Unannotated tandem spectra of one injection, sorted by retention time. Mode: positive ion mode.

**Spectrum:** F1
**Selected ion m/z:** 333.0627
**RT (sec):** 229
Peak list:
198.0804 <82>
212.0954 <103>
213.1030 <248>
226.0748 <364>
227.0775 <121>
227.1189 <140>
229.0975 <166>
229.1352 <52>
240.0894 <198>
241.0977 <1000>
242.1030 <165>
255.1120 <242>
257.1288 <271>
283.1093 <184>

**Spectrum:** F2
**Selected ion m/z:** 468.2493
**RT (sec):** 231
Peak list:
180.1005 <28>
211.1233 <40>
213.1354 <31>
225.1345 <44>
271.1389 <36>
283.1539 <26>
284.1537 <32>
285.1606 <175>
286.1664 <39>
343.1640 <216>
344.1724 <1000>
345.1736 <275>
346.1812 <26>
468.2487 <87>

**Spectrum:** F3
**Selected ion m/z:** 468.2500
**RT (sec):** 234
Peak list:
165.0945 <28>
180.0962 <31>
225.1443 <22>
270.1416 <21>
285.1593 <188>
286.1650 <36>
343.1686 <167>
344.1747 <1000>
345.1765 <203>
346.1813 <34>
468.2447 <35>

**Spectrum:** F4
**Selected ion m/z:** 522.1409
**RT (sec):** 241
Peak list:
121.0663 <24>
150.0372 <92>
152.0520 <26>
170.0653 <75>
178.0322 <569>
179.0348 <51>
180.0476 <198>
196.0426 <1000>
197.0460 <117>
198.0401 <45>
220.0428 <24>
301.2178 <26>
328.0995 <62>
346.1131 <45>

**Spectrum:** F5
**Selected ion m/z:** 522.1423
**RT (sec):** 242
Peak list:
150.0372 <105>
170.0623 <69>
178.0329 <543>
180.0469 <136>
196.0428 <1000>
197.0468 <79>
198.0385 <42>
253.1948 <47>
283.2077 <38>
295.2065 <110>
301.2171 <146>
313.2160 <124>
328.1011 <43>
331.2257 <56>

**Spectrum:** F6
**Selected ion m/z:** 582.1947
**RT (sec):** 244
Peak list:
145.0651 <95>
159.0426 <267>
184.0773 <309>
185.0828 <209>
187.0733 <51>
198.0918 <54>
201.0917 <121>
202.0857 <421>
203.0903 <104>
388.1531 <1000>
389.1537 <290>
406.1602 <906>
407.1687 <182>
582.1960 <756>

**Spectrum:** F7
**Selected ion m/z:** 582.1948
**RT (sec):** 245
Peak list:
159.0418 <421>
169.0696 <70>
170.0626 <70>
184.0741 <269>
185.0836 <219>
201.0904 <275>
202.0869 <542>
203.0902 <119>
377.1240 <114>
388.1524 <986>
389.1571 <165>
406.1631 <1000>
407.1641 <229>
582.1929 <841>

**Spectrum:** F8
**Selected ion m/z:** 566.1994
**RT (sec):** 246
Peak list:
143.0836 <124>
156.0785 <79>
169.0673 <242>
171.0803 <188>
187.0751 <1000>
188.0798 <178>
190.9885 <72>
199.0173 <138>
200.0186 <74>
204.0987 <159>
363.0975 <83>
387.2169 <72>
389.2327 <291>
474.0227 <71>

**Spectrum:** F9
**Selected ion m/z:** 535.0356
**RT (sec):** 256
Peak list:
142.0683 <108>
144.0853 <90>
147.1143 <90>
188.0742 <381>
189.0794 <87>
278.9918 <117>
293.9557 <206>
301.9872 <199>
302.9894 <1000>
303.9927 <145>
319.9940 <177>
347.9628 <141>
348.9744 <610>
349.9785 <171>

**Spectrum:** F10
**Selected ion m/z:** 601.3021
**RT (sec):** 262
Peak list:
180.0990 <146>
194.1182 <616>
267.0815 <64>
267.1115 <300>
285.1231 <1000>
286.1306 <156>
299.1355 <123>
339.1275 <70>
357.1793 <128>
358.1843 <105>
461.2068 <302>
462.2084 <111>
478.2353 <996>
479.2387 <309>

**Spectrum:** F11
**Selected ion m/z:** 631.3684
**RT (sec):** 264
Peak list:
141.0177 <48>
145.0872 <79>
165.0934 <74>
213.1639 <78>
215.1802 <61>
227.1777 <81>
241.1970 <51>
253.1947 <178>
345.1461 <137>
365.2847 <86>
383.2935 <150>
401.3039 <1000>
402.3085 <294>
419.3179 <143>

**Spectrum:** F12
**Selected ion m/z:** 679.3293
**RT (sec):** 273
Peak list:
192.1020 <1000>
193.1050 <193>
194.1109 <82>
220.0956 <85>
264.0861 <293>
266.1023 <157>
301.1553 <347>
302.1527 <84>
317.1831 <97>
343.1667 <147>
389.1681 <144>
411.1553 <90>
429.1636 <146>
492.2488 <94>

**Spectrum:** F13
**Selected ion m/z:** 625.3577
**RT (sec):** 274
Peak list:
331.9545 <22>
393.9722 <36>
413.9754 <27>
415.9741 <23>
455.9869 <24>
475.9937 <41>
477.9884 <67>
540.0065 <140>
541.0087 <45>
558.0201 <42>
622.0292 <1000>
623.0333 <323>

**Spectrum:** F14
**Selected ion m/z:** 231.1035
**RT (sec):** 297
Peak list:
115.0557 <72>
141.0694 <98>
142.0781 <116>
152.0631 <111>
153.0697 <235>
154.0775 <264>
155.0846 <178>
158.0733 <152>
169.0648 <160>
170.0726 <784>
171.0756 <98>
181.0776 <39>
185.0959 <1000>
186.0997 <148>

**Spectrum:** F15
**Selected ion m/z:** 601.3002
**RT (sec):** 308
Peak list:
148.0066 <168>
299.1383 <802>
300.1409 <207>
313.1516 <156>
351.3017 <205>
369.3128 <212>
387.3285 <178>
404.1955 <190>
418.2146 <198>
445.2114 <207>
476.2157 <1000>
477.2275 <642>
478.2310 <616>
479.2351 <221>

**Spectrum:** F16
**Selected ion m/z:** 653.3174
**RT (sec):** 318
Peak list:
209.1297 <121>
302.1636 <164>
303.1653 <61>
315.1679 <181>
316.1739 <61>
353.1481 <65>
371.1597 <173>
427.1826 <222>
428.1922 <71>
443.1808 <77>
444.1872 <101>
445.1969 <1000>
446.1976 <257>
447.1994 <66>

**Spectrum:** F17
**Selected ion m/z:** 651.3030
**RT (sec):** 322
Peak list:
190.0825 <64>
207.1135 <121>
299.1387 <84>
300.1435 <115>
301.1527 <79>
302.1622 <111>
315.1667 <204>
316.1706 <64>
353.1510 <74>
371.1582 <134>
427.1840 <231>
443.1766 <134>
445.1975 <1000>
446.2012 <237>

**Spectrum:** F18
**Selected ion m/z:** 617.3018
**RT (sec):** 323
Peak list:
122.0624 <52>
194.0811 <44>
194.1174 <1000>
195.1193 <75>
255.1134 <79>
285.1248 <59>
301.1202 <189>
313.1551 <184>
315.1692 <290>
317.1794 <59>
477.9941 <45>
494.2193 <51>
540.0074 <91>
558.0182 <52>

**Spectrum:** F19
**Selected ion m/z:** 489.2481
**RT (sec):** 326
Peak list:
109.1024 <52>
193.1233 <151>
201.0862 <112>
217.1204 <254>
231.1382 <85>
233.1522 <59>
245.1492 <67>
257.1499 <67>
270.1640 <54>
271.1688 <95>
313.2173 <1000>
314.2205 <348>
325.2145 <127>
337.2183 <70>

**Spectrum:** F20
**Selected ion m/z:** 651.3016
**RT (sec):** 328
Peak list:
207.1134 <163>
287.1371 <139>
300.1422 <152>
301.1541 <756>
303.1333 <137>
315.1698 <159>
329.1498 <187>
371.1566 <202>
427.1831 <218>
441.1710 <152>
443.1815 <1000>
444.1874 <148>
445.1971 <811>
530.2545 <370>

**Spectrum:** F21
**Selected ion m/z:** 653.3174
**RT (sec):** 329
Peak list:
275.1427 <140>
301.1537 <649>
302.1598 <271>
328.1390 <138>
329.1503 <260>
371.1585 <201>
415.1903 <232>
427.1908 <167>
443.1796 <1000>
444.1882 <292>
445.1970 <925>
446.1942 <296>
530.2440 <442>
653.3190 <139>

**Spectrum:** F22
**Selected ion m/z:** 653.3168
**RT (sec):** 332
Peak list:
299.1394 <168>
301.1541 <996>
302.1580 <243>
329.1467 <203>
385.1752 <172>
413.1785 <174>
415.1901 <316>
443.1838 <1000>
444.1830 <387>
445.1985 <796>
446.2004 <197>
528.2310 <152>
530.2491 <416>
653.3222 <156>

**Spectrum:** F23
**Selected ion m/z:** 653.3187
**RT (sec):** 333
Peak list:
299.1382 <306>
301.1543 <842>
302.1586 <221>
303.1302 <186>
315.1713 <379>
329.1475 <231>
441.1696 <146>
443.1777 <1000>
444.1749 <263>
445.1966 <563>
446.1926 <226>
528.2350 <163>
530.2549 <312>
651.3078 <194>

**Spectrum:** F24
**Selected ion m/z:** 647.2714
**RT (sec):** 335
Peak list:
190.0864 <73>
205.0967 <63>
255.1129 <87>
285.1227 <54>
286.1297 <42>
299.1390 <1000>
300.1416 <179>
301.1180 <83>
327.1331 <83>
329.1488 <67>
413.1728 <47>
441.1667 <107>
443.1813 <107>
647.2728 <232>

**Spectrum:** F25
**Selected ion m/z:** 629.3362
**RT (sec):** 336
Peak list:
146.0565 <154>
202.0846 <722>
203.0865 <115>
216.0995 <321>
313.1523 <1000>
314.1540 <148>
325.1526 <673>
326.1583 <133>
327.1684 <604>
328.1714 <124>
339.1673 <184>
381.1786 <270>
504.2463 <283>
629.3304 <455>

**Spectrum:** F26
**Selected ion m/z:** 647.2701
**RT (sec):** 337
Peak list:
190.0876 <62>
205.0999 <77>
255.1139 <101>
286.1276 <64>
299.1392 <1000>
300.1418 <177>
301.1188 <79>
301.1567 <90>
313.1558 <124>
327.1324 <136>
329.1497 <63>
441.1668 <128>
443.1808 <120>
647.2730 <245>

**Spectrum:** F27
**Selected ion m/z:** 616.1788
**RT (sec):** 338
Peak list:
187.0739 <28>
241.1263 <42>
254.1423 <34>
303.1380 <36>
313.1541 <455>
314.1566 <208>
315.1695 <54>
498.1423 <43>
555.1605 <67>
557.1655 <539>
558.1626 <270>
559.1832 <38>
614.1840 <130>
616.1761 <1000>

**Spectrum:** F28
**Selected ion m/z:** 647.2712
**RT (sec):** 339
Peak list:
190.0862 <59>
205.0974 <61>
255.1115 <118>
299.1047 <66>
299.1385 <137>
300.1461 <115>
313.1557 <1000>
314.1596 <234>
315.1374 <110>
315.1664 <83>
341.1516 <96>
441.1632 <178>
443.1815 <156>
647.2714 <343>

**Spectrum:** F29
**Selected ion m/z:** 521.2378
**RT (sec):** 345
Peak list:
119.0888 <80>
141.0163 <101>
184.0734 <387>
187.0780 <87>
193.1217 <266>
194.1294 <87>
271.1295 <173>
271.1727 <84>
285.1515 <79>
299.2001 <488>
300.2047 <263>
327.1949 <1000>
328.1980 <159>
345.2045 <105>

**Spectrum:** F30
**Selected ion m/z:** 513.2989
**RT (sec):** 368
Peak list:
86.0979 <48>
104.1070 <785>
146.9826 <300>
181.0263 <51>
184.0732 <79>
216.9777 <89>
240.1035 <53>
258.0404 <52>
273.0027 <51>
311.2577 <356>
447.1815 <93>
457.2324 <1000>
458.2338 <93>
476.3156 <100>

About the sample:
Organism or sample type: Homo sapiens
Instrument: maXis
Study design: Plasma from patients with Staphylococcus aureus infection was profiled by untargeted LC-MS/MS to find infection biomarkers.
Sample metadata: material: plasma
Data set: S aureus infection biomarkers
Tags: GNPS, Metabolomics, plasma, human
